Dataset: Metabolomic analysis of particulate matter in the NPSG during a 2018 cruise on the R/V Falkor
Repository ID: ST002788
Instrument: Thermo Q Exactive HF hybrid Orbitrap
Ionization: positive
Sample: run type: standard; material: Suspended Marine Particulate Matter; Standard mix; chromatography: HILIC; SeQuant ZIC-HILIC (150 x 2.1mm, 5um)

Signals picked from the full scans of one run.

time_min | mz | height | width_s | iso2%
0.13 | 75.056 | 9.9e5 | 4 | -
0.13 | 113.071 | 9.5e5 | 5 | -
0.13 | 130.098 | 9.3e5 | 4 | -
0.13 | 163.098 | 9.2e5 | 5 | -
0.13 | 127.087 | 9.2e5 | 4 | -
0.13 | 114.067 | 9.0e5 | 4 | -
0.13 | 103.087 | 7.2e5 | 3 | -
0.13 | 150.103 | 6.9e5 | 4 | -
0.13 | 166.098 | 6.7e5 | 4 | -
0.13 | 100.051 | 6.7e5 | 4 | -
0.13 | 89.072 | 6.4e5 | 4 | -
0.13 | 152.082 | 6.4e5 | 4 | -
0.13 | 85.077 | 6.3e5 | 5 | -
0.13 | 113.108 | 6.2e5 | 4 | -
0.13 | 136.062 | 5.8e5 | 4 | -
0.13 | 116.082 | 5.6e5 | 3 | -
0.13 | 99.092 | 5.2e5 | 4 | -
0.13 | 115.051 | 5.2e5 | 4 | -
0.13 | 141.102 | 5.2e5 | 4 | -
0.13 | 95.061 | 4.8e5 | 4 | -
0.13 | 139.087 | 4.5e5 | 4 | -
0.13 | 111.056 | 4.5e5 | 4 | -
0.13 | 102.067 | 4.4e5 | 4 | -
0.13 | 109.076 | 4.4e5 | 4 | -
0.13 | 117.066 | 4.3e5 | 4 | -
0.13 | 155.093 | 4.2e5 | 4 | -
0.13 | 125.108 | 3.9e5 | 4 | -
0.13 | 72.081 | 3.9e5 | 16 | -
0.13 | 89.035 | 3.4e5 | 3 | -
0.13 | 138.066 | 3.4e5 | 4 | -
0.13 | 220.119 | 3.3e5 | 4 | -
0.13 | 127.062 | 3.1e5 | 3 | -
0.13 | 139.050 | 2.9e5 | 3 | -
0.13 | 155.118 | 2.9e5 | 4 | -
0.13 | 87.056 | 2.9e5 | 4 | -
0.13 | 102.092 | 2.9e5 | 22 | -
0.13 | 138.078 | 2.9e5 | 4 | -
0.13 | 156.077 | 2.8e5 | 5 | -
0.13 | 123.092 | 2.8e5 | 4 | -
0.13 | 103.051 | 2.6e5 | 4 | -
0.13 | 129.066 | 2.3e5 | 4 | -
0.13 | 148.087 | 2.2e5 | 4 | -
0.13 | 98.061 | 2.0e5 | 4 | -
0.13 | 191.093 | 1.9e5 | 6 | -
0.18 | 123.081 | 1.5e6 | 507 | -
0.18 | 338.342 | 1.4e6 | 492 | -
0.18 | 282.279 | 5.0e5 | 406 | -
0.23 | 94.066 | 2.8e5 | 23 | -
0.29 | 296.046 | 4.7e6 | 53 | -
0.29 | 269.035 | 5.9e5 | 53 | -
0.29 | 341.104 | 4.2e5 | 37 | -
0.29 | 309.041 | 2.7e5 | 85 | -
0.29 | 364.233 | 2.0e5 | 75 | -
0.32 | 116.107 | 1.8e5 | 175 | -
0.43 | 362.217 | 1.9e5 | 390 | -
0.50 | 320.207 | 2.1e5 | 125 | -
0.51 | 100.076 | 6.1e5 | 185 | -
0.53 | 272.970 | 2.8e5 | 122 | -
0.67 | 357.098 | 2.2e5 | 86 | -
1.41 | 312.041 | 1.6e6 | 343 | -
1.41 | 334.186 | 2.4e5 | 90 | -
1.42 | 265.004 | 8.1e5 | 543 | -
1.50 | 87.092 | 4.6e5 | 4 | -
1.55 | 259.123 | 2.7e5 | 24 | -
1.55 | 547.250 | 2.5e5 | 10 | -
1.61 | 418.191 | 6.1e5 | 10 | -
1.61 | 248.113 | 5.9e5 | 6 | -
1.61 | 404.207 | 4.9e5 | 8 | -
1.61 | 387.180 | 4.4e5 | 8 | -
1.61 | 205.144 | 2.3e5 | 6 | -
1.64 | 234.134 | 8.9e5 | 21 | -
1.64 | 234.097 | 3.5e5 | 6 | -
1.65 | 352.233 | 3.6e6 | 6 | 2
1.65 | 220.118 | 5.7e5 | 20 | -
1.65 | 396.259 | 3.3e5 | 8 | -
1.65 | 335.206 | 3.1e5 | 6 | -
1.65 | 316.212 | 2.7e5 | 9 | -
1.65 | 444.171 | 2.6e5 | 11 | -
1.67 | 221.185 | 7.4e5 | 6 | -
1.67 | 251.185 | 3.9e5 | 6 | -
1.67 | 173.081 | 3.1e5 | 7 | -
1.67 | 232.118 | 2.7e5 | 10 | -
1.67 | 192.138 | 2.5e5 | 7 | -
1.67 | 268.212 | 2.4e5 | 5 | -
1.67 | 217.159 | 2.2e5 | 6 | -
1.69 | 289.133 | 4.3e6 | 8 | 2
1.69 | 207.159 | 2.3e6 | 6 | 4
1.69 | 224.186 | 1.3e6 | 6 | -
1.69 | 130.086 | 6.1e5 | 34 | -
1.69 | 334.192 | 4.9e5 | 7 | -
1.69 | 350.187 | 4.3e5 | 8 | 28
1.69 | 190.107 | 3.6e5 | 16 | -
1.69 | 308.207 | 2.8e5 | 16 | -
1.69 | 151.097 | 2.1e5 | 6 | -
1.69 | 380.192 | 1.9e5 | 7 | -
1.70 | 130.065 | 3.2e6 | 13 | -
1.70 | 306.161 | 7.5e5 | 8 | -
1.70 | 225.196 | 5.5e5 | 10 | -
1.70 | 218.102 | 3.3e5 | 6 | -
1.70 | 171.102 | 2.4e5 | 497 | -
1.70 | 190.086 | 2.3e5 | 7 | -
1.72 | 163.133 | 3.8e5 | 6 | -
1.73 | 204.087 | 3.9e6 | 6 | -
1.75 | 217.107 | 5.0e5 | 22 | -
1.75 | 84.045 | 3.0e5 | 31 | -
1.76 | 275.118 | 2.1e6 | 9 | -
1.76 | 159.102 | 5.7e5 | 8 | -
1.76 | 116.071 | 3.2e5 | 35 | -
1.76 | 158.060 | 2.7e5 | 8 | -
1.76 | 324.202 | 2.3e5 | 26 | -
1.76 | 197.117 | 1.9e5 | 136 | -
1.81 | 223.125 | 1.9e6 | 9 | -
1.81 | 206.081 | 6.7e5 | 6 | -
1.81 | 319.108 | 3.1e5 | 22 | -
1.82 | 291.113 | 3.0e6 | 10 | 2
1.82 | 260.149 | 6.2e5 | 8 | -
1.82 | 217.078 | 5.3e5 | 7 | -
1.82 | 95.086 | 5.3e5 | 457 | -
1.82 | 133.086 | 4.0e5 | 21 | -
1.82 | 263.118 | 2.5e5 | 10 | -
1.82 | 188.092 | 2.2e5 | 7 | -
1.82 | 203.091 | 2.0e5 | 33 | -
1.85 | 131.071 | 3.6e5 | 12 | -
1.87 | 137.164 | 9.5e6 | 6 | -
1.87 | 133.138 | 2.9e6 | 6 | -
1.87 | 115.076 | 2.3e6 | 25 | -
1.87 | 138.167 | 6.8e5 | 6 | -
1.87 | 134.145 | 6.1e5 | 6 | -
1.87 | 145.086 | 4.9e5 | 9 | -
1.87 | 132.132 | 2.4e5 | 7 | -
1.87 | 136.157 | 2.1e5 | 6 | -
1.88 | 250.129 | 1.0e6 | 7 | -
1.88 | 233.102 | 8.5e5 | 6 | -
1.88 | 278.160 | 4.2e5 | 37 | -
1.88 | 255.084 | 3.1e5 | 6 | -
1.88 | 129.055 | 2.5e5 | 6 | -
1.88 | 101.024 | 1.9e5 | 7 | -
1.90 | 147.065 | 2.6e5 | 6 | -
1.90 | 141.091 | 2.2e5 | 455 | -
1.91 | 219.123 | 1.8e5 | 5 | -
1.93 | 294.155 | 1.1e6 | 8 | -
1.93 | 277.128 | 5.6e5 | 7 | -
1.94 | 322.186 | 3.8e5 | 20 | -
1.94 | 338.181 | 3.7e5 | 8 | -
1.94 | 299.110 | 2.4e5 | 7 | -
1.97 | 248.095 | 1.5e6 | 7 | -
1.97 | 176.071 | 3.4e5 | 10 | -
1.99 | 146.060 | 2.4e6 | 9 | -
1.99 | 246.134 | 6.1e5 | 8 | -
2.04 | 101.060 | 2.1e6 | 11 | -
2.05 | 236.113 | 7.8e5 | 7 | -
2.05 | 219.086 | 4.7e5 | 8 | -
2.05 | 241.068 | 2.4e5 | 7 | -
2.07 | 115.039 | 3.2e5 | 6 | -
2.08 | 133.050 | 1.9e5 | 7 | -
2.13 | 148.097 | 3.2e5 | 7 | -
2.14 | 138.091 | 2.6e6 | 476 | -
2.14 | 131.071 | 6.2e5 | 9 | -
2.14 | 111.081 | 6.0e5 | 190 | -
2.16 | 306.118 | 4.8e5 | 7 | -
2.16 | 109.102 | 3.7e5 | 462 | -
2.17 | 234.080 | 2.5e6 | 5 | -
2.17 | 155.107 | 2.2e5 | 461 | -
2.17 | 210.160 | 1.9e5 | 7 | -
2.19 | 223.200 | 1.3e6 | 5 | -
2.19 | 113.060 | 1.0e6 | 5 | -
2.19 | 292.139 | 9.5e5 | 23 | -
2.19 | 97.065 | 8.1e5 | 177 | -
2.19 | 169.086 | 7.9e5 | 486 | -
2.19 | 227.128 | 4.3e5 | 126 | -
2.19 | 183.102 | 4.2e5 | 457 | -
2.19 | 109.065 | 3.5e5 | 462 | -
2.19 | 202.180 | 2.7e5 | 8 | -
2.19 | 205.190 | 1.9e5 | 5 | -
2.20 | 248.113 | 4.0e6 | 5 | -
2.20 | 231.086 | 1.5e6 | 5 | -
2.20 | 132.102 | 5.7e5 | 10 | -
2.20 | 276.144 | 5.1e5 | 5 | -
2.20 | 264.144 | 4.5e5 | 7 | -
2.20 | 290.123 | 4.0e5 | 5 | -
2.20 | 213.076 | 2.8e5 | 5 | -
2.20 | 120.081 | 2.5e5 | 4 | -
2.20 | 208.097 | 2.4e5 | 4 | -
2.20 | 112.076 | 2.2e5 | 185 | -
2.20 | 215.092 | 2.1e5 | 48 | -
2.20 | 308.170 | 1.9e5 | 66 | -
2.20 | 167.107 | 1.9e5 | 456 | -
2.22 | 85.029 | 1.6e6 | 12 | -
2.22 | 239.139 | 8.9e5 | 14 | -
2.22 | 134.081 | 6.3e5 | 5 | -
2.22 | 117.055 | 4.8e5 | 5 | -
2.22 | 280.139 | 3.4e5 | 5 | -
2.25 | 251.088 | 5.1e5 | 15 | 16
2.25 | 221.185 | 3.2e5 | 15 | -
2.25 | 210.061 | 2.5e5 | 19 | -
2.25 | 129.055 | 1.9e5 | 15 | -
2.28 | 94.546 | 2.8e5 | 87 | -
2.32 | 82.014 | 8.2e5 | 13 | -
2.32 | 290.123 | 1.9e5 | 5 | -
2.34 | 250.988 | 1.1e7 | 1220 | -
2.34 | 248.113 | 1.9e6 | 5 | -
2.34 | 181.031 | 1.0e6 | 28 | 27
2.34 | 152.071 | 9.3e5 | 18 | -
2.34 | 231.086 | 7.1e5 | 5 | -
2.34 | 100.025 | 5.4e5 | 33 | -
2.34 | 114.092 | 5.3e5 | 641 | -
2.34 | 94.546 | 3.3e5 | 20 | -
2.34 | 225.021 | 2.0e5 | 28 | 30
2.35 | 206.139 | 4.6e7 | 22 | 1
2.35 | 124.041 | 1.8e6 | 63 | -
2.35 | 104.071 | 9.4e5 | 187 | -
2.35 | 166.046 | 5.9e5 | 25 | 19
2.35 | 170.118 | 5.5e5 | 24 | -
2.35 | 548.078 | 4.9e5 | 26 | -
2.35 | 164.093 | 4.1e5 | 24 | -
2.35 | 171.065 | 3.9e5 | 25 | -
2.35 | 239.175 | 3.6e5 | 15 | -
2.35 | 208.118 | 3.2e5 | 15 | -
2.35 | 124.076 | 3.0e5 | 160 | -
2.35 | 609.130 | 2.0e5 | 26 | -
2.37 | 298.097 | 5.7e7 | 23 | 4
2.37 | 136.062 | 4.4e6 | 22 | -
2.37 | 87.045 | 2.3e6 | 76 | -
2.37 | 188.128 | 9.1e5 | 23 | -
2.37 | 191.091 | 8.1e5 | 18 | -
2.38 | 128.071 | 1.8e5 | 43 | -
2.40 | 118.087 | 7.9e5 | 191 | -
2.40 | 228.121 | 3.9e5 | 27 | -
2.40 | 103.039 | 3.5e5 | 72 | -
2.41 | 234.097 | 2.3e5 | 16 | -
2.45 | 223.977 | 2.7e5 | 570 | -
2.49 | 189.076 | 6.3e5 | 66 | -
2.50 | 220.082 | 3.6e5 | 25 | -
2.52 | 123.055 | 1.8e7 | 27 | -
2.59 | 373.036 | 2.3e5 | 27 | -
2.61 | 94.547 | 2.9e5 | 21 | -
2.92 | 122.097 | 2.6e6 | 175 | -
2.93 | 94.546 | 3.1e5 | 32 | -
3.01 | 339.345 | 3.5e5 | 390 | -
3.02 | 549.129 | 2.5e5 | 15 | -
3.04 | 213.073 | 3.5e5 | 41 | -
3.04 | 211.133 | 2.7e5 | 450 | -
3.04 | 458.111 | 2.5e5 | 24 | -
3.04 | 318.191 | 2.3e5 | 406 | -
3.04 | 270.076 | 1.9e5 | 17 | -
3.05 | 150.077 | 1.3e8 | 21 | -
3.05 | 83.061 | 2.0e6 | 508 | -
3.05 | 400.058 | 4.1e5 | 19 | -
3.05 | 336.202 | 3.0e5 | 438 | -
3.08 | 211.058 | 6.5e5 | 57 | -
3.08 | 123.067 | 2.0e5 | 14 | -
3.10 | 151.075 | 2.3e6 | 21 | -
3.10 | 355.934 | 7.0e5 | 244 | -
3.10 | 97.065 | 7.0e5 | 7 | -
3.10 | 229.049 | 2.9e5 | 20 | -
3.11 | 146.980 | 2.4e6 | 675 | -
3.11 | 181.170 | 2.0e5 | 476 | -
3.13 | 144.982 | 5.2e6 | 919 | -
3.13 | 118.065 | 1.7e6 | 29 | -
3.13 | 353.936 | 1.5e6 | 248 | -
3.13 | 292.175 | 2.1e5 | 278 | -
3.13 | 380.228 | 2.1e5 | 270 | -
3.13 | 565.173 | 2.0e5 | 12 | -
3.13 | 237.911 | 2.0e5 | 19 | -
3.13 | 474.156 | 1.9e5 | 21 | -
3.14 | 233.915 | 9.6e5 | 21 | -
3.14 | 235.913 | 9.2e5 | 21 | -
3.14 | 93.070 | 4.3e5 | 29 | -
3.14 | 94.546 | 2.6e5 | 12 | -
3.14 | 253.026 | 2.2e5 | 16 | -
3.14 | 144.081 | 2.1e5 | 19 | -
3.19 | 166.123 | 7.6e7 | 20 | -
3.19 | 252.109 | 6.8e7 | 24 | 1
3.19 | 136.062 | 2.2e7 | 27 | -
3.19 | 121.065 | 1.4e7 | 21 | -
3.19 | 103.055 | 1.4e6 | 21 | -
3.19 | 502.090 | 5.8e5 | 24 | -
3.19 | 167.120 | 2.9e5 | 20 | -
3.19 | 145.986 | 2.2e5 | 705 | -
3.21 | 91.055 | 1.1e6 | 16 | -
3.21 | 253.106 | 9.9e5 | 24 | -
3.21 | 137.059 | 4.1e5 | 21 | -
3.21 | 563.143 | 2.9e5 | 23 | -
3.23 | 119.035 | 2.8e5 | 26 | -
3.23 | 581.219 | 2.4e5 | 15 | -
3.26 | 124.042 | 1.0e6 | 6 | -
3.28 | 105.055 | 3.3e5 | 70 | -
3.28 | 94.546 | 2.7e5 | 5 | -
3.31 | 91.055 | 8.4e5 | 8 | -
3.34 | 111.081 | 5.3e5 | 8 | -
3.34 | 137.059 | 3.3e5 | 8 | -
3.54 | 94.546 | 2.7e5 | 21 | -
3.68 | 94.546 | 2.6e5 | 29 | -
3.74 | 374.020 | 3.9e5 | 18 | -
3.75 | 124.040 | 5.6e7 | 22 | -
3.77 | 172.097 | 2.6e5 | 37 | -
3.84 | 154.086 | 2.6e5 | 37 | -
3.84 | 241.068 | 1.9e5 | 15 | -
3.86 | 137.046 | 1.2e6 | 18 | -
3.86 | 206.139 | 2.0e5 | 5 | -
3.87 | 122.097 | 2.7e6 | 373 | -
3.89 | 268.104 | 5.1e7 | 24 | -
3.89 | 269.101 | 5.6e5 | 23 | -
3.89 | 518.085 | 4.5e5 | 24 | -
3.89 | 334.186 | 3.2e5 | 365 | -
3.92 | 94.546 | 2.7e5 | 11 | -
3.92 | 123.100 | 2.4e5 | 475 | -
3.95 | 269.108 | 5.5e6 | 24 | -
3.96 | 139.075 | 3.7e5 | 485 | -
3.98 | 579.138 | 2.5e5 | 26 | -
4.03 | 100.076 | 5.6e5 | 308 | -
4.03 | 179.107 | 2.1e5 | 475 | -
4.07 | 121.101 | 3.2e5 | 461 | -
4.09 | 111.081 | 6.2e5 | 253 | -
4.10 | 251.991 | 2.4e5 | 545 | -
4.10 | 181.122 | 2.0e5 | 431 | -
4.25 | 94.546 | 2.7e5 | 32 | -
4.28 | 154.053 | 3.3e5 | 16 | -
4.36 | 150.078 | 1.8e6 | 4 | -
4.36 | 252.109 | 1.3e6 | 4 | -
4.36 | 298.097 | 6.2e5 | 4 | -
4.36 | 232.118 | 2.8e5 | 4 | -
4.36 | 292.014 | 2.6e5 | 505 | -
4.36 | 315.096 | 2.3e5 | 25 | -
4.36 | 87.092 | 2.2e5 | 5 | -
4.36 | 339.130 | 2.0e5 | 36 | -
4.37 | 94.547 | 2.7e5 | 17 | -
4.37 | 256.060 | 1.9e5 | 18 | -
4.41 | 314.092 | 1.8e6 | 26 | -
4.42 | 215.034 | 2.8e5 | 18 | -
4.45 | 176.092 | 2.0e5 | 22 | -
4.55 | 373.094 | 1.9e5 | 52 | -
4.56 | 136.994 | 7.4e5 | 18 | -
4.56 | 153.091 | 2.6e5 | 518 | -
4.64 | 94.546 | 2.7e5 | 13 | -
4.72 | 125.071 | 1.8e6 | 44 | -
4.73 | 143.082 | 1.9e6 | 34 | -
4.75 | 94.546 | 2.8e5 | 23 | -
4.78 | 108.045 | 3.1e5 | 53 | -
4.85 | 138.055 | 3.9e6 | 18 | -
4.88 | 126.066 | 9.0e7 | 18 | -
4.88 | 251.125 | 7.2e6 | 15 | 1
4.88 | 127.064 | 1.0e6 | 17 | -
4.88 | 109.040 | 4.7e5 | 18 | -
4.88 | 108.056 | 3.0e5 | 24 | -
4.88 | 376.047 | 2.4e5 | 24 | -
4.90 | 148.048 | 2.9e5 | 17 | -
4.96 | 218.139 | 1.3e6 | 27 | -
5.02 | 150.077 | 6.7e5 | 4 | -
5.02 | 252.109 | 3.9e5 | 4 | -
5.02 | 137.096 | 3.3e5 | 459 | -
5.09 | 97.065 | 7.8e5 | 175 | -
5.29 | 94.546 | 2.6e5 | 11 | -
5.38 | 92.037 | 1.1e6 | 455 | -
5.46 | 94.546 | 2.8e5 | 14 | -
5.49 | 159.028 | 1.5e6 | 23 | -
5.49 | 138.043 | 5.9e5 | 15 | -
5.51 | 137.046 | 4.0e7 | 22 | -
5.51 | 198.099 | 1.4e6 | 23 | -
5.51 | 182.104 | 2.6e5 | 20 | -
5.54 | 130.159 | 2.0e5 | 184 | -
5.58 | 234.072 | 2.2e5 | 124 | -
5.78 | 94.546 | 3.3e5 | 26 | -
5.95 | 94.547 | 2.9e5 | 27 | -
5.96 | 290.160 | 2.4e5 | 430 | -
5.99 | 438.106 | 3.5e5 | 16 | -
6.01 | 127.073 | 1.1e8 | 19 | -
6.01 | 377.053 | 1.6e6 | 19 | -
6.01 | 503.119 | 5.9e5 | 13 | -
6.01 | 95.024 | 3.3e5 | 8 | -
6.04 | 113.048 | 5.2e5 | 5 | -
6.05 | 128.070 | 2.5e6 | 20 | -
6.05 | 85.051 | 6.5e5 | 18 | -
6.07 | 248.088 | 4.0e5 | 46 | -
6.08 | 238.116 | 9.6e5 | 13 | -
6.08 | 94.546 | 3.3e5 | 14 | -
6.11 | 134.033 | 2.5e5 | 20 | -
6.13 | 112.051 | 6.6e7 | 18 | -
6.13 | 223.094 | 4.6e6 | 13 | -
6.13 | 208.063 | 3.6e5 | 58 | -
6.14 | 113.048 | 6.9e5 | 14 | -
6.16 | 94.041 | 2.7e5 | 19 | -
6.17 | 95.025 | 5.9e5 | 19 | -
6.24 | 102.055 | 3.8e6 | 58 | -
6.24 | 84.045 | 3.0e6 | 58 | -
6.24 | 166.035 | 1.2e6 | 53 | -
6.24 | 209.059 | 5.1e5 | 59 | -
6.24 | 94.546 | 3.7e5 | 12 | -
6.24 | 85.029 | 2.4e5 | 63 | -
6.26 | 207.062 | 3.5e6 | 58 | -
6.26 | 97.065 | 7.1e5 | 144 | -
6.31 | 168.032 | 1.8e5 | 44 | -
6.33 | 146.081 | 8.2e5 | 62 | -
6.33 | 247.042 | 2.4e5 | 56 | -
6.37 | 225.072 | 2.3e5 | 47 | -
6.38 | 102.128 | 6.7e5 | 27 | -
6.38 | 184.046 | 4.0e5 | 59 | -
6.44 | 179.005 | 6.4e7 | 21 | -
6.44 | 206.028 | 2.4e5 | 78 | -
6.46 | 265.052 | 1.9e5 | 60 | -
